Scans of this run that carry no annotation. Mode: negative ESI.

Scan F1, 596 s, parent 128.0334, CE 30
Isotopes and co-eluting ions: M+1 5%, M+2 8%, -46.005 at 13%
82.0278|2;84.0435|1;85.0276|10;101.0227|3;128.0334|100

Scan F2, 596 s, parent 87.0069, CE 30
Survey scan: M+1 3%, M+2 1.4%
59.0120|6;87.0069|100

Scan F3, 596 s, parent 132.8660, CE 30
65.0128|3;65.9965|1;68.0344|2;91.0282|2;92.0235|4;106.0394|1;107.0236|2;107.0344|15;115.0017|2;115.9189|1;132.8660|100

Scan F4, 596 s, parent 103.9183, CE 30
59.0119|5;64.0173|1;70.9097|1;71.0313|1;72.0072|1;72.9913|13;75.0069|12;87.9234|1;103.9183|100

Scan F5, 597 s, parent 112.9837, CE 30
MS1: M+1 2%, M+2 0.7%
68.9939|100;69.0329|10;71.0230|8;72.0071|8;85.0276|10;86.0227|7

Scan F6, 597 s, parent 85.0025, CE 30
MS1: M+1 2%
57.9916|10;68.9544|29;85.0025|100

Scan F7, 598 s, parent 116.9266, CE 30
72.0072|1;73.0277|24;74.0229|1;90.0077|2;99.0070|2;99.9239|15;100.9239|2;116.9266|100

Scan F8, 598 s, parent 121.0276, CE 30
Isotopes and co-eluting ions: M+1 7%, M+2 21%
65.9967|1;67.0282|1;79.0284|1;94.0280|18;108.0196|2;121.0276|100

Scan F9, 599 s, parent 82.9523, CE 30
66.9574|4;82.9523|100

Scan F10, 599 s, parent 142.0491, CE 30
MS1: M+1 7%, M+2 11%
99.0432|10;115.0283|6;116.0234|7;142.0491|100

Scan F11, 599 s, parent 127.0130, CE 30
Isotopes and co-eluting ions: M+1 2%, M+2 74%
82.0278|30;84.0436|12;85.0388|22;86.0227|23;100.0385|6;114.1478|7;127.0129|100

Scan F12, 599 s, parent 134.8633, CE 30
65.0126|2;92.0236|14;106.0393|1;134.8635|100

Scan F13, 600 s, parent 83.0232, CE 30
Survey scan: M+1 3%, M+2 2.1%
66.9574|4;67.9997|1;83.0232|100

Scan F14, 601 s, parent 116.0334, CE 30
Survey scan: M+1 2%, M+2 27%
72.0436|4;73.0277|100;74.0230|8;89.0127|6;99.0070|9;99.9239|45;116.0334|13

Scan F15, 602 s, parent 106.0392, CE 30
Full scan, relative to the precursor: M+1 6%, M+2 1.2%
64.0048|2;64.0175|11;65.0127|22;65.9968|3;87.9233|1;106.0392|100

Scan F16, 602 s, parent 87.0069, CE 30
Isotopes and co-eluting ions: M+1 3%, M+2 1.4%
52.1666|2;59.0120|5;69.3112|8;76.7149|2;87.0069|100

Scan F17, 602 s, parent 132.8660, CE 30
65.0128|3;65.9968|1;68.0361|3;71.0119|1;91.0284|2;92.0236|5;106.0391|1;107.0345|14;115.0020|2;115.9189|1;132.8660|100

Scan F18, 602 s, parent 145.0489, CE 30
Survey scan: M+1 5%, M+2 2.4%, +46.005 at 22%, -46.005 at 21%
59.0121|4;71.0308|5;74.0230|5;81.0324|5;83.0484|100;84.0515|5;99.0799|10;100.9513|6;101.0589|100;101.9499|20;102.0329|28;102.0542|6;115.9186|7;118.0393|53;119.0232|7;145.0489|75

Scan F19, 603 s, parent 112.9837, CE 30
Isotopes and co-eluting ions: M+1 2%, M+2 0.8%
68.9940|100;69.0326|9;71.0231|7;72.0071|7;85.0276|13;112.9836|8

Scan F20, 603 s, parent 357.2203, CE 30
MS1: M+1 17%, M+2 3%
96.8838|4;163.9123|6;288.7639|4;357.2213|100

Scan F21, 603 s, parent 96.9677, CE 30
78.9572|100;96.9678|17

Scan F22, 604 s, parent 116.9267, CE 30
59.0120|1;73.0277|18;74.0229|1;90.0081|1;99.0069|2;99.9240|14;100.9241|2;116.9266|100

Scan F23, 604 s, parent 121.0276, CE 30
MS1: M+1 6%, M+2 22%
65.9967|1;66.0330|1;67.0283|1;79.0283|1;93.0326|1;94.0280|18;95.0232|1;108.0197|1;121.0276|100

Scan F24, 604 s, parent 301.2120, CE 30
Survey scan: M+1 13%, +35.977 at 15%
54.8930|21;55.0837|21;78.9570|100;151.8794|26;188.9429|27

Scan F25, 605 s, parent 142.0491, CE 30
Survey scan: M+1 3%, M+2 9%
69.0905|11;83.1089|4;99.0431|9;99.0796|4;100.0386|4;114.0542|10;115.0287|7;115.0380|4;116.0234|8;121.1522|4;142.0491|100

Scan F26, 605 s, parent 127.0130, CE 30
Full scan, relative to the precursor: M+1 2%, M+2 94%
82.0281|46;83.0120|8;84.0437|25;85.0389|28;119.8962|6;127.0130|100

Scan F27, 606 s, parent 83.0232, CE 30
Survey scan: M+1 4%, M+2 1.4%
66.9575|5;83.0232|100

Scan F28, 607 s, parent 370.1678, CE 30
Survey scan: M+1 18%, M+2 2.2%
93.0327|12;156.9946|22;251.1100|25;283.1361|100;284.1393|11

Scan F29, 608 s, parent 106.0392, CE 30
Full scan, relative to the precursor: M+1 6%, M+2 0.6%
64.0175|13;65.0128|21;65.9967|2;87.9235|1;106.0392|100

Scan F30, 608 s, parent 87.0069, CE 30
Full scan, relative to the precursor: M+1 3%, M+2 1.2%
59.0118|4;73.9652|2;87.0069|100

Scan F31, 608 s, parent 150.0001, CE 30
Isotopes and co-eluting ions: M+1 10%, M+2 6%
59.0121|2;65.0127|1;67.0283|2;71.0120|2;82.9522|1;83.0232|1;89.0225|2;91.0284|1;92.9271|1;101.0225|1;104.0237|1;107.0484|1;108.0186|2;108.0435|1;108.0549|2;109.0389|3;123.0182|2;123.0432|1;123.0548|1;133.0136|1;136.0147|2;150.0001|100

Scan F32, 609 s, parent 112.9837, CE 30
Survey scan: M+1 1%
68.9939|100;69.0327|10;71.0231|6;85.0277|11;112.9835|7

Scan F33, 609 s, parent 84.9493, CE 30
57.9915|1;68.9545|4;84.9493|100

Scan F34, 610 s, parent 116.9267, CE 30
59.0120|1;72.0071|1;73.0277|16;74.0228|1;90.0078|1;99.0069|2;99.9239|15;100.9240|2;116.9266|100

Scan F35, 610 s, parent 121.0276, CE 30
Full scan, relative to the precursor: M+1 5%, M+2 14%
66.0330|1;67.0282|1;79.0282|1;93.0327|1;94.0280|16;108.0198|1;121.0276|100

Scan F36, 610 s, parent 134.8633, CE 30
65.0127|1;92.0235|12;106.0389|1;134.8635|100

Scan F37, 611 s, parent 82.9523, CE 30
66.9574|4;82.9523|100

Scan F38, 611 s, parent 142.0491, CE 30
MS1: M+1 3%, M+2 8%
64.9636|4;69.0933|19;78.9167|4;79.0815|4;99.0432|19;99.0796|7;99.9240|4;116.0235|5;142.0489|100

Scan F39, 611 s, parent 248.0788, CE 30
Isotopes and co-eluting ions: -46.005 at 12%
61.9866|4;99.9240|6;115.9186|3;158.9374|2;176.9917|4;184.0000|39;184.9996|3;191.0077|2;248.0786|100

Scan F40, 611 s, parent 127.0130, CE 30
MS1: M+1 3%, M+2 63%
82.0279|45;83.0118|5;83.0481|7;84.0435|23;85.0388|20;86.0228|11;127.0129|100

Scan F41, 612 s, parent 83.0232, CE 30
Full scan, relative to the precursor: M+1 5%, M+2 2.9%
66.9574|6;67.9996|1;83.0232|100

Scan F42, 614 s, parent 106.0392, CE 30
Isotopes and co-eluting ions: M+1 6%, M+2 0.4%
64.0048|2;64.0175|10;65.0127|20;65.9967|2;106.0392|100

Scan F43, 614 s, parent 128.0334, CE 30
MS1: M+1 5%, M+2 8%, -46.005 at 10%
59.0120|1;82.0279|2;85.0276|10;101.0224|4;128.0334|100

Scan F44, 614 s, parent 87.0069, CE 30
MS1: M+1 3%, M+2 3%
59.0119|4;68.0589|20;87.0069|100

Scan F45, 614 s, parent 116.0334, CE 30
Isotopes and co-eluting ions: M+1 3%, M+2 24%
59.0119|5;65.0126|5;72.0435|4;73.0277|100;74.0231|9;89.0126|9;90.0079|6;99.0069|10;99.9239|100;116.0334|16

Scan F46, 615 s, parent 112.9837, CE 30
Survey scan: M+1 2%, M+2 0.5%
68.9939|100;69.0326|8;85.0275|8;112.9837|5

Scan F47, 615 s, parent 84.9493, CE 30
57.9916|1;68.9544|3;84.9493|100

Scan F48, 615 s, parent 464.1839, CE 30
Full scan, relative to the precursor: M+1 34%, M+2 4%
78.9572|34;113.0590|6;115.9188|4;130.0855|27;140.0100|26;152.9941|4;156.0648|100;196.0365|40;224.1754|7;229.1333|14;255.1128|16;267.2683|22;268.1656|39;386.2070|74;387.2103|16;403.2609|5;420.1945|10

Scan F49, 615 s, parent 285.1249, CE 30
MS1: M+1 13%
78.9572|100;285.1259|19

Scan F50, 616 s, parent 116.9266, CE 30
73.0277|21;74.0230|1;90.0080|1;99.0069|2;99.9239|15;100.9240|1;116.9267|100

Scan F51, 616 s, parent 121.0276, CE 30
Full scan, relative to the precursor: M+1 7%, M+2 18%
66.0331|1;67.0283|1;79.0282|1;93.0327|1;94.0279|16;108.0196|1;121.0276|100

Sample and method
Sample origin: Homo sapiens
Study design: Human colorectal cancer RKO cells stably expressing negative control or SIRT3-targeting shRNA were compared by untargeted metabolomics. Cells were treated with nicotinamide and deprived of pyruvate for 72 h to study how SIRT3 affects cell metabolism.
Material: colorectal cancer cells
Method: negative mode, HSS T3 reversed phase
Treatment: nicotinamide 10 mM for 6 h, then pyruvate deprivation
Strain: RKO
Time: 72 h pyruvate deprivation
Genotype: SIRT3 knockdown (shSIRT3)
Data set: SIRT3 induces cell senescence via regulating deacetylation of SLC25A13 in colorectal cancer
